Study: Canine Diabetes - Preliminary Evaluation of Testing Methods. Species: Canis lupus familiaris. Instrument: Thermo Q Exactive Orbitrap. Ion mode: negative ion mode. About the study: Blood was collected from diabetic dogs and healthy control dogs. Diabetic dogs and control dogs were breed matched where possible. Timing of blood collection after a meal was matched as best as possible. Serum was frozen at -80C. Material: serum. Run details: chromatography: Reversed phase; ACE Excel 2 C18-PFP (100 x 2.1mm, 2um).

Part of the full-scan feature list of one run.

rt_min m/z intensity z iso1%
6.24 232.059 1.0e6 1 12
6.25 218.997 1.1e7 1 8
6.25 220.939 1.9e6 1 6
6.25 100.004 1.7e6 - -
6.25 72.993 8.1e5 1 3
6.28 85.004 1.6e6 - -
6.28 117.056 1.3e6 1 6
6.35 300.084 5.8e6 1 12
6.35 290.055 8.8e5 1 12
6.35 254.078 7.0e5 1 10
6.49 207.077 1.2e6 1 10
6.62 218.103 1.5e6 1 9
6.63 142.087 7.1e5 1 8
6.63 169.098 9.0e5 1 8
6.71 88.004 8.8e5 - -
6.75 144.067 9.3e5 1 7
6.81 218.997 2.0e6 1 9
6.86 175.061 2.3e6 1 9
6.87 129.056 1.5e7 1 7
6.87 197.043 7.4e5 - -
6.87 261.134 4.6e6 1 14
6.88 380.156 8.5e5 1 16
7.03 188.986 1.5e6 1 6
7.04 145.051 2.0e6 1 7
7.08 208.061 6.5e5 1 12
7.10 158.082 2.1e6 1 8
7.14 176.075 7.3e5 1 9
7.16 83.025 1.1e6 - -
7.19 234.080 2.1e6 1 10
7.24 217.017 1.2e7 1 9
7.26 132.868 1.2e6 - -
7.30 134.865 1.2e6 - -
7.34 259.130 6.5e5 1 13
7.38 172.991 1.6e7 1 6
7.42 238.018 1.7e6 1 12
7.42 131.071 6.5e5 - -
7.43 190.054 1.4e6 1 9
7.43 129.056 2.9e7 1 7
7.43 261.134 3.6e6 1 14
7.43 197.043 1.4e6 1 8
7.43 160.842 7.3e5 1 3
7.43 175.061 1.9e6 - -
7.47 181.051 4.5e6 1 9
7.52 174.956 4.0e6 - -
7.59 131.071 6.8e5 1 6
7.61 156.067 2.3e6 1 9
7.61 227.104 1.2e6 1 10
7.61 129.056 1.3e7 1 7
7.61 259.969 1.1e6 1 9
7.62 274.089 8.3e5 1 20
7.62 203.083 5.7e7 1 12
7.62 206.101 7.5e6 1 15
7.62 230.103 2.1e6 1 11
7.62 410.191 1.8e6 1 32
7.62 249.088 9.3e5 1 15
7.62 432.173 7.6e5 1 35
7.63 407.172 6.8e6 1 25
7.63 271.070 6.2e6 1 13
7.63 429.154 2.9e6 1 25
7.63 491.125 7.0e5 1 27
7.63 261.041 6.2e5 1 12
7.64 312.072 6.9e5 1 17
7.65 333.040 7.9e5 - -
7.68 188.035 1.7e7 1 11
7.68 144.045 1.7e6 - -
7.68 256.023 1.0e6 1 12
7.68 172.040 8.1e5 1 12
7.81 167.038 6.1e6 1 5
7.81 203.002 1.2e6 1 9
7.85 131.071 1.6e6 - -
7.85 159.066 7.2e5 1 7
7.88 158.082 9.1e5 1 7
7.90 229.959 1.8e6 1 7
7.98 222.026 7.6e5 1 7
7.99 131.071 7.3e6 1 7
8.05 172.098 3.9e6 1 9
8.06 165.019 1.2e6 1 8
8.10 158.082 2.9e6 1 7
8.10 217.017 6.4e5 1 8
8.10 218.101 1.0e6 1 16
8.11 215.083 6.9e6 1 13
8.11 203.002 2.3e6 1 7
8.11 283.070 1.0e6 1 14
8.16 215.002 7.0e5 1 9
8.23 186.113 1.6e6 1 10
8.23 172.098 2.0e7 1 9
8.23 240.085 1.3e6 1 9
8.25 212.002 6.4e6 1 9
8.27 192.067 5.4e6 1 11
8.36 242.013 1.2e6 1 9
8.41 203.083 6.3e5 1 13
8.45 243.974 1.0e6 1 10
8.45 204.070 1.9e7 1 9
8.45 272.057 1.5e6 1 10
8.49 268.065 1.2e6 1 14
8.49 165.056 4.4e6 1 10
8.51 160.842 1.9e6 1 2
8.51 232.082 5.6e7 1 10
8.51 158.009 8.2e6 1 5
8.51 300.070 2.4e6 1 11
8.52 115.003 6.7e5 1 5
8.55 121.030 8.3e5 1 6
8.56 173.082 4.6e6 1 9
8.58 212.979 1.1e6 - -
8.58 168.989 1.1e6 1 3
8.60 249.088 8.4e5 1 13
8.61 164.927 6.2e5 - -
8.63 209.045 7.0e5 1 11
8.66 174.956 5.1e6 - -
8.66 187.007 1.9e7 1 8
8.66 192.066 1.1e6 1 12
8.73 165.056 5.1e6 1 10
8.75 171.066 1.1e6 1 9
8.76 269.010 8.4e5 1 11
8.76 201.023 1.7e7 1 9
8.77 206.082 2.6e6 1 12
8.81 230.997 3.3e6 1 9
8.86 160.842 3.3e6 - -
8.86 162.839 3.0e6 1 2
8.86 207.012 7.3e7 1 11
8.86 274.999 2.9e6 1 13
8.86 336.970 8.4e5 1 14
8.87 231.077 2.0e6 1 13
8.87 79.956 6.2e5 - -
8.91 153.019 9.5e5 1 8
8.94 159.066 1.2e6 1 8
8.94 115.076 1.1e6 1 7
9.01 361.223 6.8e5 1 20
9.15 231.077 1.1e6 1 14
9.19 245.093 2.3e6 1 14
9.21 350.151 1.4e6 1 21
9.21 240.034 2.3e7 1 11
9.21 308.021 1.6e6 1 13
9.22 187.098 8.2e6 1 10
9.22 209.079 7.6e5 1 11
9.22 609.182 7.8e5 1 32
9.24 204.066 7.0e6 1 12
9.25 218.979 9.9e5 1 9
9.30 215.002 1.1e6 - -
9.33 206.952 4.0e6 1 7
9.35 218.085 9.9e6 1 10
9.35 286.073 7.6e5 1 12
9.39 199.007 1.3e7 1 9
9.41 514.284 9.6e5 1 30
9.47 182.988 1.3e6 1 3
9.58 199.097 8.0e5 1 11
9.66 199.007 1.2e6 1 9
9.69 159.103 7.2e5 1 9
9.72 144.045 7.0e5 - -
9.83 243.033 7.0e5 1 11
9.85 201.113 1.8e6 1 12
9.88 407.207 1.5e6 1 24
9.92 213.023 9.2e5 1 10
9.94 106.041 6.7e5 1 6
9.97 141.050 5.7e6 1 8
9.98 171.103 2.1e6 1 10
9.98 224.010 1.2e6 - -
9.99 137.024 3.0e6 1 8
9.99 514.284 1.2e7 1 30
9.99 223.007 1.0e7 - -
9.99 160.842 1.1e6 1 2
10.00 206.046 9.7e7 1 11
10.00 280.119 8.6e7 1 16
10.00 561.245 1.2e7 1 33
10.00 348.106 4.2e6 1 17
10.00 163.040 2.2e6 1 9
10.00 316.096 1.5e6 1 16
10.01 583.227 5.4e6 1 33
10.01 119.050 2.1e6 1 8
10.02 410.077 8.3e5 1 20
10.02 106.041 6.6e5 - -
10.04 319.130 8.8e5 1 18
10.08 253.017 1.6e6 1 12
10.29 196.025 2.5e6 1 8
10.33 369.228 1.0e7 1 23
10.33 437.216 8.7e5 1 24
10.44 215.129 6.4e5 1 13
10.47 449.276 6.4e5 1 24
10.49 83.025 8.3e5 1 4
10.53 106.041 1.7e6 - -
10.54 242.176 3.3e6 1 15
10.55 168.030 6.5e5 1 8
10.59 449.276 6.4e5 1 25
10.62 225.149 9.6e5 1 13
10.66 207.103 1.3e6 1 14
10.67 335.125 1.7e6 1 18
10.68 254.093 2.4e6 1 15
10.76 369.228 2.7e6 1 23
10.88 156.067 5.0e7 1 8
10.88 230.140 3.1e7 1 12
10.88 483.269 1.2e6 1 27
10.88 288.098 7.4e5 1 12
10.88 298.127 3.8e6 1 13
10.95 329.233 5.3e6 1 19
10.95 556.325 1.0e6 1 27
11.07 329.233 5.3e6 1 20
11.21 169.087 1.3e6 1 10
11.25 213.015 8.4e5 1 7
11.40 91.003 9.7e6 1 2
11.42 322.083 8.1e5 1 17
